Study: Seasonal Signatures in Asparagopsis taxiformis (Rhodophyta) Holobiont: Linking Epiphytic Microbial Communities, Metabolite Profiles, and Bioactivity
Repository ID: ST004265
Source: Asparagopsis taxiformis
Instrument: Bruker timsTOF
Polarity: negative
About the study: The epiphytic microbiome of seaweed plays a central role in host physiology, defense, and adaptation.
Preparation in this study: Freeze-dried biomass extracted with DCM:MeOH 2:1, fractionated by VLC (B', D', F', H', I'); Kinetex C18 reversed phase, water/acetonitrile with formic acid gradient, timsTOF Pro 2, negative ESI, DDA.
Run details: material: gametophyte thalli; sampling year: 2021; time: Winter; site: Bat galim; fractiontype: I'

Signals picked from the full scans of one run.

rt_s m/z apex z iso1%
393 267.025 1.9e3 - -
394 185.155 2.7e3 - -
394 321.210 1.4e3 - -
397 547.313 2.5e3 - -
397 429.191 1.9e3 - -
397 144.965 1.1e3 - -
398 421.142 2.2e3 - -
403 328.250 2.8e3 - -
403 489.114 2.1e3 - -
403 401.160 2.1e3 - -
403 529.107 2.0e3 - -
406 349.203 1.4e3 - -
407 679.186 2.9e3 - -
407 633.241 2.4e3 - -
410 731.144 2.2e3 - -
412 469.257 2.3e3 - -
415 457.126 2.7e3 - -
415 435.144 2.4e3 - -
415 635.193 1.3e3 - -
416 721.143 2.3e3 - -
417 397.164 2.6e3 - -
417 503.129 2.6e3 - -
417 365.165 2.5e3 - -
417 194.906 1.4e3 - -
419 429.190 2.8e3 - -
421 507.273 2.8e3 - -
421 392.248 2.6e3 - -
421 283.149 2.3e3 - -
422 705.213 2.6e3 - -
424 593.239 1.7e3 - -
426 613.243 2.3e3 - -
426 317.213 1.6e3 - -
426 144.965 1.3e3 - -
428 308.216 1.2e3 - -
431 471.141 2.0e3 - -
431 449.159 1.3e3 - -
434 365.236 2.1e3 - -
434 363.220 1.5e3 - -
437 357.207 2.8e3 - -
437 553.253 2.7e3 - -
437 593.245 1.8e3 - -
439 497.289 2.2e3 - -
439 531.160 1.7e3 - -
439 571.152 1.3e3 - -
440 140.978 2.4e3 - -
440 441.228 1.7e3 - -
442 401.234 1.4e3 - -
443 485.157 2.5e3 - -
445 683.333 2.5e3 - -
445 463.175 1.8e3 - -
446 162.960 2.0e3 - -
448 429.229 2.5e3 - -
448 602.348 2.3e3 - -
448 100.986 2.2e3 - -
448 425.195 1.8e3 - -
451 333.247 2.2e3 - -
457 419.152 1.9e3 - -
458 367.163 1.5e3 - -
458 244.906 1.4e3 - -
460 465.359 2.7e3 - -
460 339.254 2.7e3 - -
461 487.342 1.5e3 - -
464 251.202 1.7e3 - -
466 547.338 2.9e3 - -
466 469.225 2.5e3 - -
466 469.285 2.3e3 - -
469 263.165 2.6e3 - -
469 194.906 1.6e3 - -
471 323.202 2.4e3 - -
471 166.958 1.4e3 - -
472 435.244 2.1e3 - -
474 312.915 2.4e3 - -
474 204.914 2.3e3 - -
478 887.483 2.2e3 - -
480 367.163 1.5e3 - -
482 398.328 2.9e3 - -
482 883.557 1.7e3 - -
482 246.899 1.4e3 - -
484 627.298 1.6e3 - -
484 593.479 1.2e3 - -
486 573.326 2.8e3 - -
488 253.094 2.5e3 - -
490 391.300 2.3e3 - -
490 246.899 1.3e3 - -
495 491.374 2.9e3 - -
495 435.278 1.6e3 - -
495 144.965 1.6e3 - -
495 884.561 1.2e3 - -
498 435.324 2.5e3 - -
500 439.322 2.1e3 - -
500 236.106 1.2e3 - -
502 443.142 2.6e3 - -
502 279.233 2.1e3 - -
502 469.238 2.0e3 - -
503 345.284 1.6e3 - -
503 781.478 1.1e3 - -
505 457.318 2.9e3 - -
505 468.234 1.2e3 - -
506 134.973 1.8e3 - -
507 699.490 1.7e3 - -
508 743.517 1.6e3 - -
509 871.488 2.3e3 - -
511 655.460 2.1e3 - -
513 343.268 2.2e3 - -
517 341.306 2.1e3 - -
517 221.067 1.5e3 - -
518 231.175 2.0e3 - -
519 489.269 1.9e3 - -
521 327.180 1.5e3 - -
523 807.493 2.1e3 - -
523 783.527 1.6e3 - -
524 465.306 2.0e3 - -
524 430.250 1.6e3 - -
529 805.478 1.9e3 - -
529 365.219 1.5e3 - -
530 637.433 2.6e3 - -
530 114.934 1.6e3 - -
530 406.290 1.3e3 - -
531 414.323 1.7e3 - -
533 305.249 2.3e3 - -
533 465.224 2.0e3 - -
534 447.239 2.4e3 - -
534 116.973 1.2e3 - -
535 805.523 1.8e3 - -
536 398.279 2.0e3 - -
538 943.374 2.6e3 - -
538 377.249 2.2e3 - -
539 729.625 2.5e3 - -
539 593.479 1.7e3 - -
539 470.262 1.6e3 - -
539 236.106 1.4e3 - -
539 367.163 1.3e3 - -
541 507.369 2.8e3 - -
541 179.056 2.1e3 - -
541 297.244 1.7e3 - -
541 661.472 1.7e3 - -
541 1013.416 1.6e3 - -
541 285.263 1.5e3 - -
544 489.190 1.3e3 - -
544 124.992 1.2e3 - -
546 423.027 1.5e3 - -
547 633.529 2.2e3 - -
547 154.948 2.0e3 - -
547 411.170 1.6e3 - -
549 512.330 2.6e3 - -
549 496.283 1.7e3 - -
551 313.295 1.7e3 - -
551 817.562 1.2e3 - -
555 476.276 2.3e3 - -
555 127.001 1.7e3 - -
555 332.295 1.2e3 - -
556 666.304 2.8e3 - -
556 640.303 2.4e3 - -
556 369.301 1.5e3 - -
556 590.339 1.4e3 - -
556 563.249 1.3e3 - -
558 469.287 2.8e3 - -
558 456.272 1.3e3 - -
560 843.394 2.6e3 - -
560 548.439 1.7e3 - -
561 845.393 2.7e3 - -
561 718.478 2.5e3 - -
561 410.267 2.3e3 - -
561 827.588 2.3e3 1 51
561 842.608 2.3e3 - -
561 599.545 1.9e3 - -
561 381.281 1.6e3 - -
561 668.318 1.6e3 - -
561 783.526 1.3e3 - -
563 419.152 2.1e3 - -
563 379.265 1.5e3 - -
563 172.843 1.2e3 - -
564 1155.345 2.7e3 - -
564 703.458 2.3e3 - -
564 365.266 1.5e3 - -
566 652.453 1.8e3 - -
567 529.463 1.9e3 - -
567 577.448 1.9e3 - -
569 851.554 1.6e3 - -
570 923.394 2.6e3 - -
572 540.361 2.5e3 - -
572 1001.373 2.4e3 - -
572 282.281 1.8e3 - -
574 704.462 1.1e3 - -
576 507.369 2.2e3 - -
576 652.288 1.8e3 - -
577 297.280 2.0e3 - -
579 720.295 2.9e3 - -
579 601.427 1.6e3 - -
579 328.287 1.4e3 - -
581 789.528 2.4e3 - -
581 719.512 2.2e3 - -
583 785.543 2.9e3 - -
585 651.448 2.0e3 - -
585 172.843 1.0e3 - -
586 816.591 1.7e3 - -
586 489.395 1.6e3 - -
588 802.576 1.3e3 - -
590 435.297 1.5e3 - -
590 865.567 1.1e3 - -
